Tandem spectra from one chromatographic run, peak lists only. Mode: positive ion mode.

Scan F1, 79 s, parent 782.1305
144.081	100
145.084	13
161.108	28
162.113	5
622.026	22
623.033	4

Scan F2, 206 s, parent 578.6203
70.066	22
110.071	47
126.055	31
141.102	100
156.077	74
169.097	93
195.113	23
255.146	18
266.150	19
298.140	55
395.192	31
397.208	19
494.261	20
495.219	22

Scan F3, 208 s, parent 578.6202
70.066	28
110.071	51
126.055	32
141.102	100
156.077	77
169.097	93
195.113	25
227.102	19
255.145	19
266.150	18
298.139	62
395.192	31
494.259	20
495.220	23

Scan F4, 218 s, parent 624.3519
133.061	8
141.102	5
157.097	18
169.097	7
169.134	8
183.149	5
185.092	22
197.129	13
235.119	5
298.177	6
301.150	12
310.212	6
540.004	10
622.027	100

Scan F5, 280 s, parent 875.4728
146.064	4
169.133	5
174.058	5
197.127	4
303.101	16
304.104	4
388.192	3
416.185	8
569.828	3
570.323	5
667.883	6
724.430	5
724.923	5
875.470	100

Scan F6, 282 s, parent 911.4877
102.055	8
174.059	10
215.136	9
293.173	6
303.096	9
703.403	8
760.447	6
911.489	100

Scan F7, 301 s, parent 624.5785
455.985	2
475.992	3
477.986	4
540.002	10
558.013	4
622.025	100
623.028	18

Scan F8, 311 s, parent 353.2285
121.065	18
269.106	5
351.215	17
353.228	100

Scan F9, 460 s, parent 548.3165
139.108	9
184.073	100
247.206	7
291.233	6
487.280	16
546.364	5

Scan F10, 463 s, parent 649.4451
184.072	12
185.076	2
647.456	3
649.445	100

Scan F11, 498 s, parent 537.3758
377.262	5
478.327	4
497.284	9
534.349	9
535.326	12
535.360	14
537.376	100

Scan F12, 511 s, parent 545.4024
184.073	6
229.134	1
545.402	100

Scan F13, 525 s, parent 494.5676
184.071	4
339.291	6
494.565	100

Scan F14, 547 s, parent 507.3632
184.068	43
505.353	100
507.366	74

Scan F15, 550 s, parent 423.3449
165.020	5
184.073	9
189.005	5
242.286	5
423.343	100

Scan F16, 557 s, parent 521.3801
184.072	100
270.315	13
521.378	65

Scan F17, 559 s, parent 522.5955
184.072	21
479.270	12
480.274	4
520.587	7
522.595	100

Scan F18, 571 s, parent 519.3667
181.088	7
184.073	55
270.316	4
381.332	6
519.362	100

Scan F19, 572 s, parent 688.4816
175.133	26
184.072	74
229.145	18
331.212	19
335.225	26
339.288	60
351.210	22
447.300	42
493.388	17
505.335	24
621.411	22
685.466	52
686.452	26
688.477	100

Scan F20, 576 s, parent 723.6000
184.073	35
185.079	6
186.081	3
339.289	2
361.275	3
364.262	2
720.508	6
720.590	4
721.494	6
721.592	3
723.599	100

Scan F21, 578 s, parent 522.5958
184.074	24
270.309	3
381.330	3
520.579	7
522.596	100

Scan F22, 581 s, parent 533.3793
251.125	5
426.804	3
531.391	5
533.380	100

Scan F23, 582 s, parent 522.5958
184.073	15
270.317	3
381.334	2
520.578	4
522.596	100

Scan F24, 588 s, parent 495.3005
184.075	12
242.279	9
270.325	7
492.538	5
495.300	100

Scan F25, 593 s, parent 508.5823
506.361	3
508.581	100

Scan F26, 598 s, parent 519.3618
184.073	100
270.319	7
326.299	7

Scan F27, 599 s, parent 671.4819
184.073	42
335.220	8
339.286	6
669.468	13
671.486	100

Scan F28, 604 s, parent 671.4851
184.072	9
335.225	6
337.274	3
339.292	6
391.247	5
669.428	7
669.486	4
671.485	100

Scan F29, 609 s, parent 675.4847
184.073	36
335.227	6
672.490	23
673.498	100
675.492	48

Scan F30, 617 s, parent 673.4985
184.071	8
335.217	9
339.294	3
340.286	2
391.240	5
392.249	2
561.409	4
563.392	3
564.401	4
670.475	2
671.406	3
671.484	11
673.500	100

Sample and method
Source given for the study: food metagenome
MS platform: maXis
Preparation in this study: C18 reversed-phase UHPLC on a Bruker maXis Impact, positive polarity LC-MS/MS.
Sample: material: boneless chuck roast; method: maXis Impact C18 RP-UHPLC positive mode; setting: food
Dataset: GFOP CMI workshop test data
